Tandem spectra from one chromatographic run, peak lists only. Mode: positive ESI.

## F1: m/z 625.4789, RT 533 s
622.029 <999> 623.032 <264> 540.006 <134> 477.989 <50> 558.016 <46>

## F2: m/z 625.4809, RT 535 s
622.029 <999> 623.031 <267> 540.006 <141> 477.989 <56> 558.017 <48>

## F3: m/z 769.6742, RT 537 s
769.674 <999> 179.001 <326> 229.001 <182> 213.008 <176> 194.995 <155> 197.011 <131> 210.992 <108> 281.105 <92> 164.985 <89> 214.987 <82> 195.997 <77> 180.001 <64> 435.278 <62> 180.980 <61> 198.990 <54> 267.091 <45> 488.284 <43> 436.281 <41>

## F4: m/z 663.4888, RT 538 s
663.490 <999> 576.458 <106> 421.272 <84> 495.264 <52> 645.473 <41> 660.526 <39> 439.204 <38> 551.328 <38> 496.271 <30> 128.031 <29> 577.462 <28> 661.517 <24> 552.337 <22> 626.415 <21> 607.392 <21> 422.269 <19> 284.822 <16> 646.485 <16>

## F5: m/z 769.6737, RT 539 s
769.674 <999> 179.002 <364> 229.002 <300> 194.996 <261> 197.010 <206> 164.985 <205> 213.008 <197> 180.981 <156> 210.990 <141> 267.090 <105> 435.278 <79> 195.997 <68> 180.003 <67> 214.986 <66> 603.441 <65> 198.010 <64> 281.110 <63> 196.978 <58>

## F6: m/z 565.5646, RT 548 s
310.311 <999> 282.281 <980> 327.334 <270> 311.313 <226> 283.287 <153> 309.325 <150> 281.296 <135> 299.306 <122> 308.290 <112> 563.369 <104> 562.496 <91> 563.484 <91> 325.323 <80> 328.340 <75> 284.296 <70> 565.568 <69> 562.431 <67> 300.305 <65>

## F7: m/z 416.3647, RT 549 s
151.075 <999> 416.364 <192> 191.107 <163> 150.067 <153> 152.081 <117> 177.091 <80> 122.074 <51> 123.080 <47> 164.084 <47>

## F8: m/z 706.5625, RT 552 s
355.263 <999> 356.269 <241> 337.253 <106> 373.271 <80> 245.152 <65> 95.089 <51> 703.421 <48> 355.065 <46>

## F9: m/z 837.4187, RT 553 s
669.507 <999> 670.509 <371> 671.510 <104> 371.107 <49> 669.425 <47> 467.328 <42>

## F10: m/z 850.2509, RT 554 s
355.070 <999> 356.071 <362> 371.102 <314> 359.030 <275> 357.069 <241> 429.090 <227> 223.064 <226> 299.062 <220> 341.018 <180> 281.053 <158> 285.010 <133> 372.103 <116> 267.000 <101> 430.087 <91> 445.122 <88> 342.020 <73> 358.071 <68> 415.040 <62>

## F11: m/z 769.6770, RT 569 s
769.676 <999> 179.001 <396> 194.996 <232> 213.008 <146> 229.004 <134> 164.985 <130> 180.979 <122> 198.991 <111> 210.991 <99> 281.104 <96> 249.080 <89> 181.986 <73> 214.988 <66> 180.001 <59> 214.003 <58> 230.006 <49> 211.986 <48> 435.279 <46>

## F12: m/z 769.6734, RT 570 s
769.670 <999> 179.001 <284> 194.996 <204> 197.011 <178> 435.283 <165> 229.002 <158> 210.990 <125> 281.100 <124> 213.008 <106> 164.984 <101> 196.978 <98> 267.091 <95> 180.979 <87> 249.080 <76> 180.997 <72> 214.986 <66> 198.994 <62> 517.392 <59>

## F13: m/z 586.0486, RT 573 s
558.017 <999> 586.051 <347> 475.995 <169> 393.972 <96> 559.026 <73> 455.988 <71> 413.974 <62> 133.098 <42>

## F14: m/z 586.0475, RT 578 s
558.018 <999> 586.047 <292> 475.995 <184> 455.987 <135> 559.013 <96> 393.970 <83> 109.102 <69> 95.086 <66> 413.973 <61> 121.100 <59> 560.025 <49> 308.291 <46> 569.488 <45> 161.133 <45> 137.135 <42>

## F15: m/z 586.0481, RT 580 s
558.019 <999> 586.045 <297> 475.991 <171> 455.990 <84> 559.023 <76> 163.146 <62> 107.086 <61> 393.972 <61> 413.975 <61> 331.953 <47> 310.314 <45> 414.967 <45> 173.134 <44> 329.958 <44> 123.079 <41>

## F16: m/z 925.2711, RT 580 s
355.070 <999> 922.009 <582> 356.072 <444> 371.102 <422> 429.088 <377> 359.030 <307> 299.065 <214> 341.017 <210> 357.068 <208> 223.064 <188> 285.009 <180> 372.103 <179> 430.089 <163> 445.120 <160> 281.054 <131> 297.083 <124> 373.098 <118> 923.011 <101>

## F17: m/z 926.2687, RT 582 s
355.070 <999> 371.102 <408> 923.011 <407> 429.088 <336> 359.028 <272> 356.071 <247> 299.062 <238> 223.064 <213> 357.068 <211> 445.119 <210> 430.092 <149> 281.052 <133> 341.015 <131> 285.009 <127> 372.102 <120> 297.083 <105> 431.083 <98> 922.010 <89>

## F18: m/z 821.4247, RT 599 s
653.511 <999> 654.516 <389> 655.519 <107> 190.902 <106> 680.529 <49>
